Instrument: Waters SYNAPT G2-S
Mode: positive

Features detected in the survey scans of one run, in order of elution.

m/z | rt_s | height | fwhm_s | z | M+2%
139.1232 | 1119 | 9.3e2 | 114 | - | -
834.7537 | 1119 | 6.7e2 | 33 | - | -
723.4990 | 1119 | 6.5e2 | 45 | - | -
849.7778 | 1119 | 6.2e2 | 24 | - | -
307.2016 | 1119 | 5.9e2 | 80 | - | -
173.0788 | 1119 | 4.4e2 | 48 | - | -
792.7067 | 1119 | 3.9e2 | 32 | - | -
153.1027 | 1119 | 3.9e2 | 40 | - | -
614.4819 | 1119 | 3.8e2 | 77 | - | -
373.0640 | 1119 | 3.1e2 | 37 | - | -
725.2329 | 1123 | 1.3e3 | 62 | - | -
323.1981 | 1123 | 7.8e2 | 105 | - | -
727.2181 | 1123 | 7.1e2 | 25 | - | -
241.2710 | 1123 | 6.3e2 | 179 | - | -
608.3862 | 1123 | 6.1e2 | 113 | - | -
241.2354 | 1123 | 5.5e2 | 137 | - | -
325.2122 | 1123 | 4.5e2 | 77 | - | -
688.5167 | 1123 | 4.2e2 | 142 | - | -
523.5994 | 1123 | 3.9e2 | 85 | - | -
215.1258 | 1123 | 3.4e2 | 44 | - | -
537.4842 | 1123 | 3.3e2 | 57 | - | -
761.5900 | 1123 | 2.7e2 | 49 | - | -
794.7144 | 1127 | 6.8e2 | 150 | - | -
170.1660 | 1127 | 6.0e2 | 53 | - | -
281.1863 | 1127 | 5.5e2 | 179 | - | -
170.1304 | 1127 | 5.1e2 | 37 | - | -
526.4302 | 1127 | 4.1e2 | 69 | - | -
298.0451 | 1127 | 4.0e2 | 37 | - | -
672.5239 | 1127 | 3.9e2 | 69 | - | -
215.2556 | 1127 | 3.5e2 | 41 | - | -
441.3209 | 1127 | 3.5e2 | 40 | - | -
714.5842 | 1127 | 3.1e2 | 42 | - | -
193.1451 | 1132 | 8.6e2 | 80 | - | -
804.2472 | 1132 | 7.0e2 | 40 | - | -
764.2243 | 1132 | 6.0e2 | 24 | - | -
162.0912 | 1132 | 5.7e2 | 142 | - | -
504.1038 | 1132 | 5.5e2 | 28 | - | -
797.7360 | 1132 | 4.4e2 | 45 | - | -
371.3268 | 1132 | 4.1e2 | 33 | - | -
164.1067 | 1132 | 3.5e2 | 25 | - | -
540.1606 | 1132 | 2.8e2 | 44 | - | -
822.7562 | 1135 | 7.1e2 | 90 | - | -
218.1070 | 1135 | 4.5e2 | 62 | - | -
590.4221 | 1135 | 4.4e2 | 33 | - | -
347.3136 | 1135 | 4.4e2 | 187 | - | -
807.7207 | 1135 | 3.9e2 | 93 | - | -
681.4881 | 1135 | 3.8e2 | 41 | - | -
109.1011 | 1135 | 3.2e2 | 33 | - | -
306.3059 | 1140 | 1.0e3 | 372 | - | -
125.1075 | 1140 | 8.4e2 | 166 | - | -
820.7360 | 1140 | 5.8e2 | 57 | - | -
311.2037 | 1140 | 4.5e2 | 64 | - | -
804.2277 | 1140 | 4.2e2 | 28 | - | -
236.1644 | 1140 | 4.2e2 | 25 | - | -
285.2921 | 1140 | 3.8e2 | 24 | - | -
665.4266 | 1140 | 3.7e2 | 25 | - | -
210.1604 | 1140 | 2.9e2 | 28 | - | -
194.1176 | 1140 | 2.9e2 | 25 | - | -
349.3274 | 1140 | 2.7e2 | 15 | - | -
552.6364 | 1140 | 2.7e2 | 28 | - | -
710.2075 | 1143 | 1.1e3 | 105 | 1 | -
212.1640 | 1143 | 7.4e2 | 45 | - | -
476.3073 | 1143 | 6.0e2 | 78 | - | -
193.1695 | 1143 | 5.5e2 | 106 | - | -
208.0324 | 1143 | 4.5e2 | 70 | - | -
740.4608 | 1143 | 4.2e2 | 72 | - | -
768.7004 | 1143 | 3.7e2 | 114 | - | -
290.0147 | 1143 | 3.3e2 | 77 | - | -
388.3910 | 1147 | 8.3e2 | 92 | - | -
242.2860 | 1147 | 8.0e2 | 48 | - | -
849.7574 | 1147 | 6.7e2 | 40 | - | -
664.4455 | 1147 | 5.9e2 | 37 | - | -
259.2822 | 1147 | 5.6e2 | 114 | - | -
546.3971 | 1147 | 5.3e2 | 77 | - | -
786.6025 | 1147 | 4.6e2 | 20 | - | -
391.3406 | 1147 | 4.6e2 | 170 | - | -
829.6602 | 1147 | 4.2e2 | 129 | - | -
369.4279 | 1147 | 3.2e2 | 40 | - | -
810.7498 | 1152 | 8.9e2 | 110 | - | -
343.0164 | 1152 | 5.9e2 | 45 | - | -
782.7238 | 1152 | 5.7e2 | 89 | - | -
489.0543 | 1152 | 5.2e2 | 100 | - | -
817.6617 | 1152 | 5.0e2 | 68 | - | -
207.1850 | 1152 | 5.0e2 | 223 | - | -
570.4540 | 1152 | 3.3e2 | 28 | - | -
728.5978 | 1152 | 3.1e2 | 48 | - | -
219.1866 | 1155 | 1.2e3 | 199 | - | -
780.1418 | 1155 | 9.3e2 | 37 | - | -
786.5940 | 1155 | 5.0e2 | 68 | - | -
728.2282 | 1155 | 5.0e2 | 90 | 1 | -
539.1564 | 1155 | 4.9e2 | 77 | - | -
665.4574 | 1155 | 4.4e2 | 113 | - | -
848.7482 | 1155 | 3.3e2 | 45 | - | -
837.7702 | 1160 | 6.0e2 | 60 | 1 | -
374.3408 | 1160 | 5.5e2 | 102 | - | -
520.3308 | 1160 | 5.5e2 | 139 | - | -
388.2551 | 1160 | 4.6e2 | 64 | - | -
552.6318 | 1160 | 4.1e2 | 117 | - | -
457.2709 | 1160 | 3.7e2 | 32 | - | -
320.7158 | 1160 | 3.6e2 | 28 | - | -
218.1090 | 1164 | 5.0e2 | 65 | - | -
227.2010 | 1164 | 4.8e2 | 65 | - | -
154.1233 | 1164 | 4.8e2 | 48 | - | -
520.1380 | 1164 | 4.3e2 | 28 | - | -
335.1671 | 1164 | 4.1e2 | 77 | - | -
400.2531 | 1164 | 4.0e2 | 28 | - | -
165.1390 | 1164 | 3.6e2 | 57 | - | -
584.4744 | 1164 | 3.3e2 | 44 | - | -
707.1196 | 1168 | 1.0e3 | 45 | - | -
848.7671 | 1168 | 6.0e2 | 173 | - | -
838.2349 | 1168 | 5.5e2 | 48 | - | -
174.0896 | 1168 | 5.1e2 | 93 | - | -
313.3206 | 1168 | 4.7e2 | 118 | - | -
701.4118 | 1168 | 4.4e2 | 108 | - | -
268.2995 | 1168 | 4.4e2 | 190 | - | -
282.2053 | 1168 | 3.3e2 | 45 | - | -
686.5420 | 1168 | 3.3e2 | 28 | - | -
505.1000 | 1168 | 2.9e2 | 25 | - | -
833.7434 | 1168 | 2.5e2 | 28 | - | -
847.7459 | 1168 | 2.4e2 | 37 | - | -
590.4273 | 1168 | 2.3e2 | 25 | - | -
176.1073 | 1172 | 7.8e2 | 98 | - | -
375.2127 | 1172 | 5.2e2 | 65 | - | -
600.4643 | 1172 | 5.1e2 | 105 | - | -
236.1643 | 1172 | 4.6e2 | 24 | - | -
341.3522 | 1172 | 4.5e2 | 105 | - | -
496.4199 | 1172 | 3.8e2 | 70 | - | -
362.3663 | 1172 | 3.8e2 | 44 | - | -
644.4883 | 1172 | 3.5e2 | 28 | - | -
792.6678 | 1172 | 3.5e2 | 68 | 1 | -
817.2590 | 1172 | 3.2e2 | 40 | - | -
476.3022 | 1175 | 6.5e2 | 40 | - | -
328.2092 | 1175 | 5.7e2 | 70 | - | -
312.3620 | 1175 | 5.5e2 | 98 | - | -
564.3559 | 1175 | 5.2e2 | 122 | - | -
631.1113 | 1175 | 5.1e2 | 68 | - | -
376.3565 | 1175 | 4.8e2 | 97 | - | -
430.0832 | 1175 | 4.8e2 | 24 | - | -
372.0637 | 1175 | 4.0e2 | 73 | - | -
658.5185 | 1175 | 2.7e2 | 28 | - | -
301.1593 | 1175 | 2.5e2 | 25 | - | -
752.2232 | 1180 | 7.8e2 | 40 | - | -
129.1024 | 1180 | 5.5e2 | 100 | - | -
290.1745 | 1180 | 3.9e2 | 24 | - | -
237.1603 | 1180 | 3.5e2 | 88 | - | -
143.1183 | 1180 | 3.3e2 | 24 | - | -
702.4131 | 1180 | 3.1e2 | 37 | - | -
538.1722 | 1184 | 5.3e2 | 41 | - | -
349.1804 | 1184 | 4.5e2 | 88 | - | -
835.7426 | 1188 | 4.7e2 | 68 | - | -
782.7124 | 1188 | 4.1e2 | 40 | - | -
320.2946 | 1188 | 4.0e2 | 85 | - | -
187.1257 | 1188 | 4.0e2 | 41 | - | -
195.1854 | 1192 | 1.2e3 | 264 | - | -
782.1394 | 1192 | 4.7e2 | 77 | - | -
808.7412 | 1192 | 4.3e2 | 28 | - | -
768.6952 | 1192 | 4.0e2 | 37 | - | -
787.6000 | 1192 | 3.9e2 | 28 | - | -
605.3985 | 1192 | 3.2e2 | 21 | - | -
634.4498 | 1192 | 3.1e2 | 57 | - | -
570.4527 | 1197 | 4.8e2 | 37 | - | -
264.1946 | 1197 | 4.3e2 | 52 | - | -
696.4364 | 1197 | 4.1e2 | 105 | - | -
285.2887 | 1197 | 3.6e2 | 28 | - | -
822.7515 | 1200 | 6.4e2 | 40 | - | -
271.1501 | 1200 | 4.7e2 | 65 | - | -
104.1071 | 1200 | 4.7e2 | 35 | - | -
690.2006 | 1200 | 3.2e2 | 33 | - | -
127.1118 | 1200 | 2.1e2 | 33 | - | -
693.1723 | 1204 | 4.0e2 | 37 | - | -
794.7197 | 1204 | 3.8e2 | 76 | - | -
315.1768 | 1204 | 3.6e2 | 60 | - | -
325.2129 | 1204 | 3.4e2 | 60 | - | -
309.1898 | 1204 | 3.0e2 | 48 | - | -
570.5943 | 1204 | 2.7e2 | 72 | - | -
311.2707 | 1204 | 2.6e2 | 56 | - | -
198.9906 | 1208 | 4.4e2 | 50 | - | -
149.0450 | 1208 | 4.1e2 | 53 | - | -
780.7007 | 1208 | 3.7e2 | 41 | - | -
834.7523 | 1208 | 3.5e2 | 61 | - | -
251.0497 | 1208 | 3.1e2 | 33 | - | -
424.3586 | 1208 | 2.7e2 | 28 | - | -
369.3824 | 1212 | 8.5e2 | 121 | - | -
820.7401 | 1212 | 3.6e2 | 32 | - | -
173.0785 | 1212 | 3.6e2 | 45 | - | -
809.7363 | 1212 | 3.4e2 | 48 | - | -
335.1230 | 1212 | 2.6e2 | 40 | - | -
763.2252 | 1217 | 5.9e2 | 48 | - | -
621.3952 | 1217 | 5.3e2 | 60 | - | -
585.2848 | 1217 | 4.6e2 | 52 | - | -
299.1620 | 1217 | 4.6e2 | 48 | - | -
805.2411 | 1217 | 4.4e2 | 150 | - | -
389.2515 | 1217 | 4.3e2 | 97 | - | -
838.7707 | 1217 | 3.8e2 | 53 | - | -
631.1049 | 1217 | 3.3e2 | 21 | - | -
262.1804 | 1217 | 3.2e2 | 65 | - | -
336.6898 | 1217 | 2.8e2 | 45 | - | -
134.0717 | 1217 | 2.6e2 | 36 | - | -
811.7489 | 1217 | 2.5e2 | 33 | - | -
780.1400 | 1220 | 8.7e2 | 43 | - | -
